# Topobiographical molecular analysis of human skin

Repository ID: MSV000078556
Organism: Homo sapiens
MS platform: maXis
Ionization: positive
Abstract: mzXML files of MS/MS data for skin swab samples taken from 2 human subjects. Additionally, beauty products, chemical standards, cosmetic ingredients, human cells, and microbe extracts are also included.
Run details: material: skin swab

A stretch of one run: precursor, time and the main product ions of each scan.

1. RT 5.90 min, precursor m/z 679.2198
Tall (25-100%): 365.1337 / 337.1023
Medium (5-25%): 366.1353 / 338.1060
Short (0-5%): 677.3782 / 677.3434 / 675.3671 / 367.1428 / 339.1076 / 337.1992 / 337.1541 / 336.2035 / 335.2187 / 335.1819 / 296.1430 / 226.0828 / 207.7994 / 149.1337 / 145.1036 / 144.0987 / 137.1233 / 123.0798

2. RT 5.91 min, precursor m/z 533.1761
Tall (25-100%): 503.1346 / 362.1258
Medium (5-25%): 504.1412 / 363.1272 / 163.0733 / 105.0318
Short (0-5%): 531.3639 / 522.1486 / 521.1459 / 507.1254 / 505.1399 / 399.1069 / 381.0984 / 364.1223 / 359.0778 / 341.0671 / 160.9883 / 106.0364

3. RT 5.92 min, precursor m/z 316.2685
Tall (25-100%): 255.2290 / 149.0573 / 106.0845 / 105.0314
Medium (5-25%): 314.1450 / 299.2887 / 298.2762 / 297.2080 / 256.2306 / 226.0887 / 186.0215 / 184.0554 / 175.0105 / 167.0656 / 163.0665 / 151.0932 / 151.0654 / 150.0608 / 121.0633 / 119.0830 / 113.0941 / 107.0859

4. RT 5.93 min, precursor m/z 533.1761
Tall (25-100%): 362.1253
Medium (5-25%): 531.3668 / 504.1452 / 503.1356 / 399.0950 / 364.1200 / 363.1265 / 163.0733 / 105.0321
Short (0-5%): 531.3015 / 514.2965 / 431.2368 / 401.1145 / 373.6940 / 361.8595 / 361.1677 / 355.2884 / 334.6575 / 319.0462 / 197.0132 / 179.0009 / 160.9923

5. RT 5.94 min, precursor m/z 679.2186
Tall (25-100%): 365.1335 / 337.1025
Medium (5-25%): 366.1375 / 338.1061
Short (0-5%): 677.4163 / 676.4084 / 676.3735 / 507.3285 / 381.2261 / 367.1345 / 365.2352 / 339.1039 / 327.1963 / 291.1927 / 212.0772 / 197.1100 / 173.1314 / 149.0620 / 148.1192 / 102.0613 / 95.0576 / 91.0539

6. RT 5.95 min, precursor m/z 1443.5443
Tall (25-100%): 1441.6108 / 1440.6533 / 1439.6385 / 1385.5826 / 1384.5935 / 1383.5847 / 1325.5756 / 1324.5640 / 1323.5612 / 1263.5325 / 1143.4786 / 761.3810
Medium (5-25%): 1322.4609 / 1263.3297 / 1203.5175 / 642.3412 / 581.3257 / 314.1839 / 282.1446 / 181.0897 / 175.0784 / 131.0778

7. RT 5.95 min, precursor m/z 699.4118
Tall (25-100%): 696.4406 / 679.4159 / 670.7817 / 511.3363 / 481.3170 / 462.2565 / 385.2569 / 359.1819 / 355.2263 / 343.1491 / 287.1964 / 245.0655 / 221.1388 / 219.1182 / 165.0887 / 164.0761 / 163.1021 / 163.0745 / 125.0974 / 109.0981 / 105.0740 / 95.0828

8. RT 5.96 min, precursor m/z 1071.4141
Tall (25-100%): 1068.5042 / 1067.5114 / 1011.4683 / 951.4056 / 891.3833 / 831.3692 / 771.3478 / 651.3109 / 592.2902 / 591.2940 / 449.2621 / 390.2512 / 389.2385 / 330.2219 / 329.2220 / 209.1258 / 207.1108 / 197.1315 / 181.1031 / 129.0681 / 121.0984 / 117.0686

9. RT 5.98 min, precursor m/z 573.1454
Tall (25-100%): 365.1295 / 337.1029 / 261.1103
Medium (5-25%): 570.3382 / 543.2250 / 539.3426 / 535.3253 / 525.7592 / 521.3508 / 383.2367 / 377.2532 / 367.7453 / 338.1035 / 301.7047 / 273.1079 / 221.1388 / 211.1690 / 195.1360 / 175.1095 / 165.0847 / 113.0540 / 107.0828

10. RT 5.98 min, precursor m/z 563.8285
Tall (25-100%): 561.8774 / 561.3776 / 553.3682 / 149.0585
Medium (5-25%): 561.3048 / 555.3491 / 553.8650 / 552.8604 / 419.2135 / 373.2427 / 365.1333 / 341.1016 / 337.1020 / 291.1520 / 275.1982 / 275.1323 / 273.1637 / 207.1236 / 193.0849 / 191.0967 / 149.0889 / 102.0694

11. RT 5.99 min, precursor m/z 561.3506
Tall (25-100%): 559.4543 / 559.3229 / 555.3459 / 553.3636 / 552.8650 / 545.3539 / 523.3640 / 510.3018 / 501.3509 / 484.3532 / 455.3448 / 365.1345 / 345.1954 / 304.6993 / 277.2127 / 261.1110 / 248.0374 / 241.1565 / 233.1868 / 219.0976 / 115.0776 / 93.0657

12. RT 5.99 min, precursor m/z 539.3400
Tall (25-100%): 537.2839 / 537.2019 / 536.3290 / 533.3214 / 531.8466 / 531.3546 / 530.8578 / 521.3555 / 474.7964 / 363.1740 / 233.1892 / 193.1180 / 189.1110 / 177.1305 / 175.1174 / 153.1309 / 153.0903 / 149.0959 / 143.1100 / 133.0824 / 121.0643 / 117.0674

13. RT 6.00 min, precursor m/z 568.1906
Tall (25-100%): 341.0992 / 193.0836 / 149.0578
Medium (5-25%): 342.1037 / 194.0873 / 150.0611 / 105.0322
Short (0-5%): 565.3357 / 553.3474 / 551.2070 / 451.1630 / 386.1331 / 385.1255 / 355.1402 / 343.1090 / 295.1518 / 295.0668 / 193.1170 / 151.0646 / 106.0356

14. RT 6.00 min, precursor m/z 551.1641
Tall (25-100%): 193.0841 / 149.0580 / 105.0320
Medium (5-25%): 341.1013 / 194.0858 / 150.0617
Short (0-5%): 549.2957 / 527.9954 / 509.9921 / 443.1834 / 386.1279 / 342.0997 / 284.1318 / 261.1053 / 261.0832 / 239.1631 / 209.1102 / 193.1206 / 173.0982 / 165.1244 / 163.0692 / 106.0346

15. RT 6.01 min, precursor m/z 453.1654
Tall (25-100%): 315.1773 / 177.0879 / 115.0745 / 105.0311
Medium (5-25%): 451.2958 / 451.2263 / 439.3536 / 407.2129 / 389.2150 / 386.7350 / 377.1953 / 363.1807 / 316.1799 / 277.2131 / 276.1523 / 265.1693 / 255.1549 / 193.1553 / 188.0991 / 178.0922 / 133.0855 / 131.0659

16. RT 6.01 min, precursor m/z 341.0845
Tall (25-100%): 163.0738 / 105.0324
Medium (5-25%): 339.1099 / 331.6891 / 321.2157 / 320.1714 / 304.2310 / 299.2786 / 299.1685 / 296.3314 / 294.0939 / 282.0144 / 265.2081 / 207.1351 / 193.0779 / 187.1487 / 177.0803 / 173.1157 / 164.0774 / 131.0642 / 118.9876 / 106.0357

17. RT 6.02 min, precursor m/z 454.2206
Tall (25-100%): 315.1772 / 177.0898 / 115.0740
Medium (5-25%): 451.2873 / 437.2172 / 389.7120 / 377.1951 / 316.1836 / 277.2138 / 178.0896 / 133.0862 / 105.0310
Short (0-5%): 452.3038 / 452.2513 / 378.2047 / 327.1531 / 260.1652 / 188.0882 / 145.0621 / 123.0431 / 121.0612 / 101.0576

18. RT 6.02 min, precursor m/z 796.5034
Tall (25-100%): 780.5058 / 779.5138 / 371.2421 / 336.9746 / 233.1881
Medium (5-25%): 794.4015 / 710.3276 / 612.3901 / 573.3340 / 550.3380 / 467.3098 / 421.2534 / 329.2357 / 245.0063 / 227.0554 / 225.0944 / 221.1329 / 217.1684 / 133.0809 / 125.0619 / 119.0809 / 108.0540

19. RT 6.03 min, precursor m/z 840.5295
Tall (25-100%): 808.5016 / 691.4635 / 599.2400 / 583.1346 / 515.1250 / 513.1083 / 502.0580 / 491.9612 / 403.2705 / 387.7246 / 365.1321 / 357.1850 / 337.1060 / 265.0623 / 229.1122 / 171.0969 / 149.1310 / 146.0720 / 133.0816 / 125.0619 / 121.0630 / 111.0798

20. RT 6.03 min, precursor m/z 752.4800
Tall (25-100%): 736.4850 / 735.4879 / 688.2468 / 604.6021 / 544.2542 / 536.3057 / 484.7282 / 430.2415 / 366.1474 / 365.1329 / 362.1281 / 247.1302 / 240.1356 / 233.1899 / 218.1011 / 209.1572 / 175.0910 / 142.0559 / 133.0982 / 131.0801 / 129.0508 / 121.1027

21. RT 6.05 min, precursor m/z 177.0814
Tall (25-100%): 123.0418 / 105.0322
Medium (5-25%): 106.0355
Short (0-5%): 141.0542 / 135.0383 / 125.0485 / 124.9996 / 124.0480 / 115.0029 / 104.9558 / 97.0626 / 77.0818

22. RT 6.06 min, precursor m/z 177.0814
Tall (25-100%): 105.0314
Medium (5-25%): 123.0425 / 107.0848 / 106.0354
Short (0-5%): 124.0456

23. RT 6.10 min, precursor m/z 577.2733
Tall (25-100%): 365.1326 / 177.0893 / 105.0300
Medium (5-25%): 575.3239 / 455.2535 / 406.2026 / 377.1924 / 363.1277 / 318.1450 / 317.1299 / 289.1303 / 268.1171 / 265.1402 / 255.1603 / 245.1434 / 237.1749 / 237.0065 / 178.0913 / 135.0800 / 111.0417 / 102.0635 / 101.0564

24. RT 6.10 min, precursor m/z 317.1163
Tall (25-100%): 275.0750 / 177.0899 / 149.0581 / 105.0309
Medium (5-25%): 315.1609 / 307.0569 / 298.3232 / 281.1004 / 276.0779 / 263.0852 / 257.0678 / 250.0989 / 249.1252 / 230.1185 / 213.0714 / 203.0202 / 201.0429 / 186.0097 / 150.0589 / 121.0984 / 106.0340 / 81.9910

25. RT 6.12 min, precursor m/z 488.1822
Tall (25-100%): 317.1309
Medium (5-25%): 457.1703 / 385.1154 / 319.1306 / 318.1313 / 275.0773 / 257.0676 / 226.0814 / 105.0319
Short (0-5%): 461.1676 / 458.1725 / 387.1222 / 379.1039 / 339.0432 / 338.0435 / 281.0970 / 276.0875 / 259.1221 / 239.9663 / 178.0898 / 177.0896 / 163.0729

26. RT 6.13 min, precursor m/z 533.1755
Tall (25-100%): 362.1257
Medium (5-25%): 504.1403 / 503.1348 / 399.1098 / 381.0984 / 363.1282 / 163.0733 / 105.0320
Short (0-5%): 522.1505 / 521.1458 / 400.1095 / 382.1026 / 364.1235 / 319.0453 / 301.1073 / 301.0333 / 295.0821 / 178.9990

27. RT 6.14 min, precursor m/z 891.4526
Tall (25-100%): 874.4824 / 873.4848 / 601.3226 / 474.2737 / 473.2708 / 401.2141 / 273.1671 / 201.1093
Medium (5-25%): 878.5584 / 875.4933 / 802.4333 / 801.4254 / 673.3721 / 602.3266 / 274.1744 / 255.1571 / 202.1118 / 183.1002 / 165.0869 / 129.0537 / 111.0410 / 101.0591

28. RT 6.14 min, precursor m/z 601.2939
Tall (25-100%): 365.1347 / 201.1106 / 129.0514 / 111.0418
Medium (5-25%): 432.1820 / 428.2269 / 428.1245 / 402.2095 / 401.2154 / 371.1235 / 366.1369 / 261.1052 / 255.1686 / 223.0648 / 203.1155 / 202.1145 / 187.1432 / 163.0698 / 147.0793 / 112.0444 / 108.0850 / 101.0575

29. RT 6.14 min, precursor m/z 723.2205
Tall (25-100%): 381.1070
Medium (5-25%): 383.1087 / 382.1118
Short (0-5%): 577.3543 / 555.1666 / 476.0537 / 447.2526 / 439.0203 / 423.2841 / 388.1634 / 382.7261 / 365.1320 / 357.1024 / 349.2302 / 346.1680 / 309.1123 / 269.1338 / 197.9595 / 185.1198 / 163.1098 / 155.0807 / 125.0663

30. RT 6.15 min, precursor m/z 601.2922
Tall (25-100%): 365.1332 / 201.1111 / 111.0414
Medium (5-25%): 463.7367 / 449.1045 / 445.7318 / 430.2498 / 415.2845 / 401.6991 / 401.2155 / 366.1339 / 261.1098 / 255.1608 / 227.0255 / 205.1626 / 202.1135 / 191.0363 / 184.0977 / 183.1003 / 177.1094 / 167.0666 / 129.0541

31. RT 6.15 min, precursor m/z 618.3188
Tall (25-100%): 602.3240 / 601.3192 / 201.1103
Medium (5-25%): 256.1483 / 251.1627 / 202.1120 / 183.0965 / 147.0589 / 129.0517 / 111.0426 / 101.0589
Short (0-5%): 604.3159 / 603.3301 / 601.4970 / 579.4055 / 456.3671 / 401.2111 / 321.2387 / 247.0896 / 119.0831 / 112.0450 / 99.0420

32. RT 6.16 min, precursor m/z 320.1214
Tall (25-100%): 318.2398 / 318.2053 / 309.1717 / 305.2431 / 303.1907 / 281.2358 / 267.2096 / 266.1446 / 264.0987 / 263.2385 / 249.1377 / 227.0585 / 219.1859 / 147.0878 / 136.0800 / 125.1286

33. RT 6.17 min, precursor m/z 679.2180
Tall (25-100%): 366.1365 / 365.1333 / 337.1021
Medium (5-25%): 338.1072
Short (0-5%): 677.3300 / 659.4543 / 510.2616 / 417.7476 / 381.2302 / 367.1369 / 355.2214 / 337.2024 / 336.2181 / 335.2138 / 305.1646 / 267.0894 / 249.1585 / 199.1081 / 190.0922 / 175.1201 / 125.0962 / 105.0332

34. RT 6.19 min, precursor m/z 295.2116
Tall (25-100%): 277.2140 / 151.1102
Medium (5-25%): 279.2237 / 278.2190 / 260.2062 / 259.2015 / 249.2190 / 241.1930 / 231.2080 / 221.1525 / 207.1344 / 199.1485 / 185.1304 / 177.1645 / 173.1349 / 171.1014 / 161.1293 / 149.1314 / 135.1156 / 135.0784 / 125.0944 / 109.0997

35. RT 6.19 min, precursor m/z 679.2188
Tall (25-100%): 366.1361 / 365.1327 / 337.1017
Medium (5-25%): 367.1416 / 338.1079
Short (0-5%): 677.3832 / 661.4377 / 493.2763 / 387.1733 / 368.2373 / 368.1480 / 365.4157 / 355.2113 / 340.1295 / 339.1189 / 337.2052 / 319.1966 / 303.2331 / 277.1873 / 164.0732 / 163.0767 / 105.0333

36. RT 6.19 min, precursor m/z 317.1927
Tall (25-100%): 150.0600 / 149.0577 / 105.0321
Medium (5-25%): 315.1598 / 301.2146 / 267.0471 / 264.2312 / 263.2402 / 241.0855 / 235.1004 / 221.2216 / 199.1669 / 199.1249 / 179.1818 / 171.0787 / 167.1437 / 153.1604 / 139.1094 / 126.0979 / 123.0732 / 106.0349 / 97.0979

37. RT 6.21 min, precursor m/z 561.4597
Tall (25-100%): 523.3657 / 498.5182 / 481.7924 / 421.2697 / 351.2505 / 339.6735 / 339.1973 / 326.1649 / 321.2372 / 282.1679 / 276.1225 / 263.1980 / 261.0916 / 246.1185 / 233.1564 / 212.0656 / 194.1236 / 149.1275 / 149.0580 / 147.1191 / 113.0667 / 109.1022

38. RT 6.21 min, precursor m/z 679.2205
Tall (25-100%): 365.1328 / 337.1016
Medium (5-25%): 366.1356 / 338.1034 / 337.2010
Short (0-5%): 677.4467 / 677.3979 / 676.4452 / 676.2741 / 599.4458 / 495.3847 / 410.1750 / 393.2642 / 367.1455 / 339.1125 / 338.2020 / 319.1943 / 299.2303 / 243.1619 / 218.1950 / 173.0921 / 127.0754

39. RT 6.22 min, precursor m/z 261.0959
Tall (25-100%): 259.1465 / 245.2230 / 240.1357 / 237.1565 / 231.1420 / 227.1364 / 225.1899 / 225.1482 / 221.1861 / 202.0844 / 189.1012 / 181.0844 / 177.1332 / 175.1453 / 172.0397 / 167.1180 / 141.1263 / 137.1302 / 123.1130 / 113.0561 / 109.0981 / 95.0848

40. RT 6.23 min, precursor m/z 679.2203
Tall (25-100%): 365.1333 / 337.1022
Medium (5-25%): 367.1367 / 366.1375 / 338.1055 / 337.2021
Short (0-5%): 676.4160 / 551.2386 / 468.2259 / 367.2380 / 344.1549 / 339.1058 / 261.1667 / 225.1373 / 219.1330 / 189.0683 / 183.0992 / 165.1335 / 164.0786 / 163.0731 / 125.0930 / 105.0313

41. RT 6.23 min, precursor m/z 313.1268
Tall (25-100%): 149.0579 / 105.0316
Medium (5-25%): 278.2143 / 277.2182 / 263.2391 / 249.1691 / 235.0425 / 232.1345 / 200.9837 / 194.1929 / 189.0629 / 187.0562 / 177.0882 / 177.0486 / 171.1178 / 163.0742 / 150.0591 / 149.0220 / 134.0974 / 123.0777 / 121.0262 / 91.0507

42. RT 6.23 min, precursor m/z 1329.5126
Tall (25-100%): 1326.6233 / 1324.6744 / 1271.5569 / 1270.5676 / 1269.5461 / 1209.5403 / 1150.4994 / 1090.4929 / 1089.4841 / 1030.4725 / 1029.4725 / 1029.4489 / 970.4611 / 849.4048 / 767.3920 / 621.3477 / 587.3229 / 542.3636 / 407.2731 / 387.2238 / 377.2036 / 147.1168

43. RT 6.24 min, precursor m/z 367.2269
Tall (25-100%): 365.1329
Short (0-5%): 364.0338 / 318.1646 / 301.1422 / 281.0871 / 243.0968 / 227.1604 / 227.1244

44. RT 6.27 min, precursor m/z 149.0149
Tall (25-100%): 124.0125 / 121.0272 / 105.0312
Medium (5-25%): 133.1001

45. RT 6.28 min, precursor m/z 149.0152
Tall (25-100%): 121.0264
Medium (5-25%): 123.0292 / 122.0287 / 106.0361 / 105.0343 / 93.0319
Short (0-5%): 131.0824 / 91.0533 / 76.9179

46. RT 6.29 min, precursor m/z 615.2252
Tall (25-100%): 338.1047 / 337.1024
Medium (5-25%): 613.3265 / 596.3896 / 339.1127 / 335.2245
Short (0-5%): 613.4713 / 613.4097 / 597.3515 / 549.2613 / 471.2703 / 465.2365 / 453.2431 / 371.2361 / 330.1231 / 302.1851 / 288.1406 / 264.2894 / 214.1786 / 205.0857 / 149.0644 / 107.0839

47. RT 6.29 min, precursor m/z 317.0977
Tall (25-100%): 149.0585
Medium (5-25%): 313.1628 / 310.0743 / 298.0554 / 297.0582 / 266.2517 / 262.0704 / 260.1941 / 260.0723 / 251.0714 / 247.1053 / 223.0408 / 189.1613 / 187.1297 / 177.0885 / 156.0776 / 151.0854 / 150.0602 / 135.1123 / 117.0718 / 106.0423 / 105.0316

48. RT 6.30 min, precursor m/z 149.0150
Tall (25-100%): 121.0274 / 105.0307
Medium (5-25%): 136.0545 / 131.0892 / 122.0319 / 107.0458 / 106.0372 / 93.0303

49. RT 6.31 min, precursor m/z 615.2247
Tall (25-100%): 338.1070 / 337.1006
Medium (5-25%): 613.4090 / 612.4615 / 595.3971 / 577.3842 / 492.2349 / 471.2639 / 453.3279 / 408.2889 / 407.2896 / 402.1696 / 339.1039 / 301.1402 / 284.2023 / 276.1292 / 265.0819 / 227.1214 / 219.1124 / 191.1764 / 185.0955 / 166.0865

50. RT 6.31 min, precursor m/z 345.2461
Tall (25-100%): 163.0733 / 129.0532 / 105.0313
Medium (5-25%): 342.1147 / 324.6982 / 302.1412 / 256.1982 / 255.1937 / 249.2225 / 205.1968 / 201.1078 / 164.0745 / 130.0559 / 111.0433 / 106.0349 / 101.0584
Short (0-5%): 303.1389 / 301.1388 / 235.9914 / 151.0762 / 145.0574 / 127.1439

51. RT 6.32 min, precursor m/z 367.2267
Tall (25-100%): 365.1337
Short (0-5%): 365.2630 / 365.2335 / 365.1943 / 364.7037 / 348.2316 / 335.1671 / 335.1380 / 333.2734 / 332.2688 / 327.1977 / 309.2852 / 307.0779 / 289.1304 / 271.0748 / 243.0998 / 203.1203 / 178.9957 / 143.1006 / 140.0020 / 117.0890 / 105.0313

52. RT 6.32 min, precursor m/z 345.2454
Tall (25-100%): 163.0731 / 129.0531 / 105.0313
Medium (5-25%): 343.3110 / 324.6553 / 321.1612 / 299.1411 / 255.1944 / 245.0563 / 240.2405 / 239.1109 / 211.1663 / 207.0951 / 165.0785 / 164.0773 / 155.0832 / 151.0933 / 123.0446 / 112.0396 / 111.0429 / 106.0349
Short (0-5%): 301.2113

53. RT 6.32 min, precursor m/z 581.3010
Tall (25-100%): 577.3306 / 559.2969 / 469.7675 / 432.2111 / 399.2235 / 385.3718 / 335.1853 / 321.2503 / 303.2298 / 278.1947 / 261.2086 / 229.0943 / 227.1604 / 221.1342 / 217.1627 / 215.1705 / 210.0497 / 209.1257 / 208.0490 / 183.1881 / 145.1006 / 125.0943

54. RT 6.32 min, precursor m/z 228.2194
Tall (25-100%): 211.0912 / 204.1189 / 195.1169 / 190.1180 / 185.9187 / 184.9603 / 167.1414 / 164.9432 / 163.9412 / 152.0063 / 149.0594 / 146.9529 / 135.9479 / 135.1147 / 128.9526 / 125.0958 / 110.1037 / 107.0849 / 105.0304

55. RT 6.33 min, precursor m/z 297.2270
Tall (25-100%): 279.2291 / 209.1502 / 169.1201 / 153.1274 / 123.1171 / 109.0991
Medium (5-25%): 261.2179 / 251.2350 / 233.2275 / 207.1336 / 195.1386 / 192.1426 / 177.0901 / 170.1234 / 156.1432 / 155.1415 / 151.1072 / 149.1334 / 135.1138 / 127.1101 / 121.0999 / 95.0826

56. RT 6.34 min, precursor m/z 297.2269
Tall (25-100%): 279.2292 / 169.1199 / 123.1143 / 109.0993
Medium (5-25%): 280.2330 / 277.2105 / 261.2181 / 251.2364 / 195.1364 / 181.1226 / 177.0878 / 170.1230 / 155.1426 / 153.1237 / 151.1111 / 147.1155 / 137.1292 / 127.1098 / 124.1188 / 121.0988 / 105.0675 / 95.0839

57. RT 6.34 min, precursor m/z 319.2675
Tall (25-100%): 317.2027 / 301.1388 / 286.2236 / 284.2626 / 283.2411 / 271.1664 / 263.0783 / 257.2393 / 256.1468 / 252.1216 / 233.0230 / 221.1064 / 189.0711 / 179.0648 / 175.0990 / 171.0985 / 151.0987 / 150.0612 / 149.0572 / 123.1108 / 107.0705 / 105.0333

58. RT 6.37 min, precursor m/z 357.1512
Tall (25-100%): 177.0888 / 163.0733 / 105.0319
Medium (5-25%): 355.2729 / 279.2322 / 164.0777 / 119.0498
Short (0-5%): 331.2041 / 329.6826 / 321.7030 / 289.1675 / 277.1775 / 265.2179 / 263.2336 / 237.2116 / 229.0893 / 159.0449 / 145.0646 / 133.0955 / 116.0458 / 98.9502 / 93.0658

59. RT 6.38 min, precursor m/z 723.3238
Tall (25-100%): 577.2981 / 401.2137 / 379.1505 / 377.1928 / 201.1104 / 177.0895 / 105.0312
Medium (5-25%): 706.4702 / 706.3495 / 705.4803 / 705.3384 / 578.3025 / 529.2611 / 402.2151 / 380.1536 / 378.1996 / 366.1368 / 365.1329 / 273.1664 / 178.0912 / 129.0532 / 111.0412

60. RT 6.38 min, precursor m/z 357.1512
Tall (25-100%): 177.0889 / 163.0733 / 105.0318
Medium (5-25%): 355.2762 / 279.2322 / 261.1860 / 178.0944 / 119.0474
Short (0-5%): 339.2413 / 337.2741 / 332.3158 / 319.2300 / 319.2218 / 315.2773 / 312.2136 / 301.1767 / 282.1614 / 265.2535 / 263.0787 / 115.0541

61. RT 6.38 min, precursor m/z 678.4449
Tall (25-100%): 365.1341 / 337.1006
Medium (5-25%): 676.3752 / 662.4528 / 661.4487 / 435.3331 / 380.1497 / 379.1496 / 367.1432 / 366.1357 / 338.1057 / 249.2225 / 150.1295 / 129.0747 / 107.0828
Short (0-5%): 482.3951 / 350.1969 / 283.1407 / 164.0710 / 163.1174 / 128.0612 / 95.0828

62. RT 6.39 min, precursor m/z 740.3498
Tall (25-100%): 578.3063 / 577.2963 / 401.2128 / 377.1924 / 201.1087 / 177.0885 / 129.0542 / 105.0330
Medium (5-25%): 737.4744 / 723.3621 / 706.3381 / 705.3486 / 529.2726 / 483.2948 / 395.1234 / 378.1989 / 273.1659 / 227.1263 / 202.1183 / 183.0965 / 111.0424 / 101.0583

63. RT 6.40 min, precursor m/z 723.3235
Tall (25-100%): 721.4370 / 706.4724 / 705.4758 / 401.2159 / 380.1533 / 379.1465 / 377.1984 / 365.1321 / 247.2030 / 201.1077 / 177.0890 / 131.0694
Medium (5-25%): 721.4023 / 578.3040 / 577.3042 / 378.2029 / 227.1232 / 184.0709 / 141.1097 / 129.0521 / 111.0421 / 105.0297
